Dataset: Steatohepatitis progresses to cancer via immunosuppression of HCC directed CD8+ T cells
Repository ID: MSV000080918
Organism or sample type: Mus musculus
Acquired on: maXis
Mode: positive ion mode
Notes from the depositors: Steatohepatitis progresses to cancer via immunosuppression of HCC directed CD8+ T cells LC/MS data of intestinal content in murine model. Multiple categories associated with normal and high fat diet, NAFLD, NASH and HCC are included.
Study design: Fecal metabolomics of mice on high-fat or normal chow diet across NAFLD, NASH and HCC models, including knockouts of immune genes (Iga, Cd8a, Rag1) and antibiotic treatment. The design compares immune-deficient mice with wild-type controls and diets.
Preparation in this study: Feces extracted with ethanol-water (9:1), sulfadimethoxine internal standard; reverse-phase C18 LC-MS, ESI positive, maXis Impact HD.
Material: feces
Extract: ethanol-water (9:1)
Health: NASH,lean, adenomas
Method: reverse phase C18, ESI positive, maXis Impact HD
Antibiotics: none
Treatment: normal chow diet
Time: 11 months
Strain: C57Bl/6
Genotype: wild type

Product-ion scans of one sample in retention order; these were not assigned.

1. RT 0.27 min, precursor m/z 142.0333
142.0329[100]
101.0066[58]
119.0174[45]
125.0275[15]
111.0017[11]
97.9721[11]
124.0218[10]
137.0296[10]
82.9981[8]
111.0286[8]
132.0440[7]
100.0298[7]
120.0335[7]
139.0088[7]
118.0338[6]
120.0151[5]

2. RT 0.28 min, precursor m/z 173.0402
173.0403[100]
161.0278[2]
84.9613[2]
133.0331[2]
116.0699[2]
157.0592[2]
162.0052[1]
129.0661[1]
155.0832[1]
171.0842[1]
128.0697[1]
111.0543[1]
84.0801[1]
115.0819[1]
157.0946[1]
100.0759[1]
142.0352[1]
95.0593[1]

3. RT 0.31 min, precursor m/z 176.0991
159.0740[100]
176.0956[99]
113.0699[16]
116.0698[16]
112.0747[14]
157.0597[10]
160.0755[8]
130.0493[7]
98.0588[6]
158.0807[5]
84.0437[4]
83.0610[4]
130.0930[4]
115.0866[4]

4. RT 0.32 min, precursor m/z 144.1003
128.1052[100]
144.1004[65]
86.0606[10]

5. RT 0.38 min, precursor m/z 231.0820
231.0820[100]
100.0722[6]
137.0275[5]
172.0994[5]
209.1208[5]
175.1207[4]
98.9747[4]
138.0569[4]
208.9712[4]
175.0500[3]
187.0470[3]
116.0697[3]
136.0700[3]
162.0260[3]
198.0726[3]
207.0066[3]
160.0440[3]
212.0650[3]

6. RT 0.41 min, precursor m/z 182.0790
182.0788[100]
136.0755[84]
165.0527[59]
159.9664[54]
141.9569[35]
97.9692[23]
123.0411[14]
147.0402[12]
113.9661[11]
119.0484[8]
137.0755[7]
131.9785[6]
98.9705[5]
116.9859[5]
166.0587[5]
136.0542[4]
149.0264[3]
120.0784[3]

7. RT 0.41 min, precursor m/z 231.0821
231.0809[100]
158.0106[10]
100.0723[10]
208.9575[6]
113.0377[6]
114.0657[6]
86.0945[5]
184.0381[5]
123.9986[5]
184.9831[5]
212.1503[5]
187.0878[5]
208.9249[5]
180.9952[5]
141.0735[4]
150.9780[4]
140.1031[4]
145.9876[4]

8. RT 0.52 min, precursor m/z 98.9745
98.9742[100]
99.0448[8]
97.9664[7]

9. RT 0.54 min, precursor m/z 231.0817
231.0797[100]
158.0093[8]
210.0444[8]
156.0331[8]
138.0522[7]
139.9976[7]
214.9641[7]
142.0368[6]
160.0452[6]
100.0743[6]
153.0353[6]
172.0911[6]
189.0485[6]
200.0907[6]
144.0638[6]
208.9902[5]
188.9917[5]
174.9986[5]

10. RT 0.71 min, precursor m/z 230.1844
230.1832[100]
100.0742[20]
98.9733[8]
213.1563[8]
114.0903[7]
224.1264[7]
185.0260[6]
182.0830[5]
84.9588[5]
208.0791[5]
183.0349[5]
215.0612[5]
129.0684[5]
179.0436[4]
126.0916[4]
175.0130[4]
142.9901[4]
185.0973[4]

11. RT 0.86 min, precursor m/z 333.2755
331.2594[100]
159.0250[24]
297.0432[18]
203.1805[16]
214.1206[15]
109.0278[15]
177.0393[15]
323.9990[15]
331.0946[15]
180.1354[14]
309.0335[14]
149.0381[14]
107.9837[13]
188.0623[13]
235.0102[13]
99.0434[13]
148.0596[13]
153.0346[13]

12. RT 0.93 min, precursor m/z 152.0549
152.0547[100]
135.0321[10]
130.0806[8]
144.0283[7]
148.9737[7]
134.0460[5]
130.9622[5]
142.9537[4]
131.0012[4]
132.9577[4]

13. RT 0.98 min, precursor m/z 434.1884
434.1843[100]
143.0406[13]
169.0899[11]
201.0695[11]
349.0100[11]
140.1191[10]
426.0075[10]
156.0804[9]
141.0354[9]
231.1378[8]
137.0391[8]
225.0260[8]
265.1224[8]
340.0208[8]
215.0772[7]
271.0147[7]
416.1503[7]
200.0617[7]

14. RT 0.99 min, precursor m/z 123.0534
123.0547[100]
123.0781[6]
121.9544[5]

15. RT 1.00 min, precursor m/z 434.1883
434.1887[100]
137.0450[11]
173.0888[10]
183.1114[8]
125.0309[7]
416.1820[7]
201.0721[7]
432.2438[7]
360.1107[7]
222.2167[6]
169.0969[6]
209.9652[6]
86.0588[6]
193.0833[6]
288.1170[6]
122.0588[5]
267.1842[5]
274.1518[5]

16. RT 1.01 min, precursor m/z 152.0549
152.0539[100]
135.0251[6]
110.0018[4]
140.9552[4]
132.9443[3]
114.9469[3]
110.9722[2]

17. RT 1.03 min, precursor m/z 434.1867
434.1875[100]
201.0654[11]
392.1718[9]
169.0935[6]
355.1900[6]
221.0975[5]
215.0802[5]
335.1863[4]
137.0462[4]
146.9703[4]
150.0997[4]
235.0629[4]
241.1627[4]
345.0432[4]
144.9531[4]
253.1746[4]
148.0589[4]
335.1117[4]

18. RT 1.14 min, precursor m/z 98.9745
98.9723[100]
81.0342[14]

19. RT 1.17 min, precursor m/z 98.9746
98.9742[100]
97.9674[4]

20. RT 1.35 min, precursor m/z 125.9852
84.9599[100]
125.9831[24]
102.9678[15]
114.0226[13]
124.0896[12]
116.9724[10]

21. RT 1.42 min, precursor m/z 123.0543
123.0531[100]
87.5620[13]
78.0307[12]
96.0452[11]
120.7251[10]

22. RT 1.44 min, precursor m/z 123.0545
123.0536[100]
122.9572[6]

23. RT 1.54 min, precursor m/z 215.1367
215.1349[100]
132.9565[84]
116.0691[80]
150.9646[48]
191.9692[48]
209.9787[46]
173.9810[45]
183.1177[36]
155.9714[34]
131.9549[33]
173.9635[30]
193.1334[24]
117.0734[22]
169.0633[21]
174.1160[19]
182.1144[19]
192.9831[18]
210.9837[18]

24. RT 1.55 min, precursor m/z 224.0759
178.0701[100]
224.0750[54]
182.9516[8]
179.0669[8]
116.9844[7]
209.0905[7]
161.0437[6]
159.9685[5]
111.0192[5]
149.9822[5]
113.0740[5]
180.9959[5]
141.9895[5]
158.9750[4]
135.0273[4]
173.9408[4]
214.9996[4]
180.1328[4]

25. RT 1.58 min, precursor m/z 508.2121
508.2132[100]
305.1341[42]
265.0782[17]
126.0513[15]
96.0434[13]
506.1820[12]
506.1367[11]
127.0441[11]
403.1945[9]
241.0915[9]
321.0649[9]
144.0611[8]
505.2098[8]
505.1449[8]
318.1333[8]
327.6587[8]
386.6631[8]
505.2903[8]

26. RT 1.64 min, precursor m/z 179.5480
119.0486[100]
156.0762[93]
118.0551[86]
129.0265[83]
123.0461[81]
134.0594[71]
144.0754[71]
87.0977[67]
115.0844[67]
124.1177[67]
134.9962[60]
153.0670[57]
166.1387[52]
98.9732[50]
136.0809[50]
92.0542[45]
140.0028[45]
141.9591[45]

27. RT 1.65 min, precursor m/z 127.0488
127.0479[100]
84.9606[17]
102.9718[16]
115.1089[12]
79.0183[10]
88.1015[9]
107.0181[8]
104.0173[7]
108.9774[7]
109.0375[6]
116.9851[5]

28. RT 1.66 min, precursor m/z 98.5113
96.0102[100]
87.0033[95]
90.9462[42]
86.0068[33]
95.0835[25]

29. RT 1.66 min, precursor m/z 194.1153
194.1135[100]
135.0433[24]
153.9743[21]
172.9901[12]
132.9524[12]
125.0596[10]
181.0260[10]
174.9694[9]
192.1241[9]
136.0461[9]
170.0798[9]
174.1250[9]
175.1164[9]
136.0719[8]
109.9883[8]
154.0167[8]
121.0540[8]
148.0278[8]

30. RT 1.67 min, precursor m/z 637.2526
637.2534[100]
144.0653[23]
126.0551[19]
84.0418[15]
214.0673[14]
434.1686[13]
377.1285[13]
492.0207[12]
514.1389[12]
268.0878[11]
591.1133[11]
133.0547[11]
188.0695[11]
219.0968[11]
498.1040[11]
421.1560[10]
572.5851[10]
594.9390[10]
